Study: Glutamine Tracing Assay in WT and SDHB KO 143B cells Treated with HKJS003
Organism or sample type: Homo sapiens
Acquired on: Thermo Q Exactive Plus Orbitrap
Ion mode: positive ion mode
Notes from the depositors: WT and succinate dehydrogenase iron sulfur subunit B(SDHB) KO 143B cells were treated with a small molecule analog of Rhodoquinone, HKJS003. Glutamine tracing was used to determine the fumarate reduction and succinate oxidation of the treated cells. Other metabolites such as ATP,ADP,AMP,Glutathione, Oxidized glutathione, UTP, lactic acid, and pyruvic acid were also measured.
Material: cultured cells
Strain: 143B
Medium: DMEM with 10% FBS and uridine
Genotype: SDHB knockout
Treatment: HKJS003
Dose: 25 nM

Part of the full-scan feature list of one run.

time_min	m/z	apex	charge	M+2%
9.15	165.068	5.5e4	-	-
9.15	156.133	4.4e4	-	-
9.17	145.063	2.0e5	-	-
9.17	289.144	1.5e5	-	-
9.17	809.011	1.4e5	-	-
9.17	169.063	1.2e5	-	-
9.17	121.088	1.1e5	-	-
9.17	415.122	9.1e4	-	-
9.17	133.105	8.6e4	-	-
9.17	127.052	8.4e4	-	-
9.17	841.106	8.0e4	-	-
9.17	97.042	7.5e4	-	-
9.17	195.016	6.3e4	-	-
9.17	154.123	5.8e4	-	-
9.17	150.059	4.8e4	-	-
9.17	526.432	4.4e4	-	-
9.17	213.094	4.2e4	-	-
9.17	149.064	4.0e4	-	-
9.19	98.061	2.4e5	-	-
9.19	250.130	2.3e5	-	-
9.19	97.029	2.1e5	-	-
9.19	251.127	1.7e5	-	-
9.19	325.056	1.5e5	-	-
9.19	127.039	1.4e5	-	-
9.19	256.144	1.4e5	-	-
9.19	109.029	1.3e5	-	-
9.19	108.045	1.2e5	-	-
9.19	757.089	1.0e5	-	-
9.19	255.147	9.1e4	-	-
9.19	141.114	9.0e4	-	-
9.19	211.200	8.6e4	-	-
9.19	450.068	7.5e4	-	-
9.19	399.250	6.7e4	-	-
9.19	129.066	6.5e4	-	-
9.19	324.059	6.4e4	-	-
9.19	141.059	6.2e4	-	-
9.19	140.071	5.7e4	-	-
9.19	615.155	4.3e4	-	-
9.22	616.152	1.2e5	-	-
9.22	610.184	6.1e4	-	-
9.22	170.058	4.9e4	-	-
9.22	70.007	3.6e4	-	-
9.24	260.053	1.6e5	-	-
9.24	646.044	7.5e4	-	-
9.24	426.991	7.4e4	-	-
9.24	91.054	7.3e4	-	-
9.24	107.061	7.3e4	-	-
9.24	157.097	4.8e4	-	-
9.24	156.102	4.4e4	-	-
9.24	152.071	3.9e4	-	-
9.24	310.098	3.6e4	-	-
9.27	91.030	8.8e4	-	-
9.27	158.137	4.6e4	-	-
9.27	265.080	4.3e4	-	-
9.27	124.044	3.3e4	-	-
9.29	652.053	1.4e5	-	-
9.29	340.028	1.3e5	-	-
9.29	315.103	7.2e4	-	-
9.29	261.078	5.9e4	-	-
9.29	276.119	5.6e4	-	-
9.29	214.099	5.6e4	-	-
9.29	313.321	4.3e4	-	-
9.29	209.033	3.8e4	-	-
9.31	288.147	1.7e5	-	-
9.31	214.969	9.5e4	-	-
9.31	376.053	8.6e4	-	-
9.31	283.130	7.4e4	-	-
9.31	235.093	7.2e4	-	-
9.31	284.127	5.4e4	-	-
9.31	312.106	4.5e4	-	-
9.31	120.091	4.0e4	-	-
9.31	132.066	3.7e4	-	-
9.31	396.165	3.6e4	-	-
9.34	280.150	3.4e5	1	-
9.34	231.098	2.9e5	1	-
9.34	241.031	2.0e5	-	-
9.34	259.129	1.5e5	-	-
9.34	170.093	1.4e5	-	-
9.34	279.686	1.1e5	-	-
9.34	262.103	8.5e4	-	-
9.34	278.136	7.1e4	-	-
9.34	264.146	5.5e4	-	-
9.34	138.103	4.7e4	-	-
9.34	235.111	4.7e4	-	-
9.34	231.134	3.9e4	-	-
9.34	210.113	3.9e4	-	-
9.34	170.118	3.5e4	-	-
9.36	275.171	2.8e5	1	-
9.36	196.010	2.1e5	-	-
9.36	347.167	1.0e5	-	-
9.36	402.135	1.0e5	-	-
9.36	191.066	1.0e5	-	-
9.36	436.075	8.0e4	-	-
9.36	460.206	6.9e4	-	-
9.36	190.993	6.2e4	-	-
9.36	158.986	5.9e4	-	-
9.36	561.198	5.7e4	-	-
9.36	192.088	4.8e4	-	-
9.36	379.076	4.8e4	-	-
9.36	163.054	4.7e4	-	-
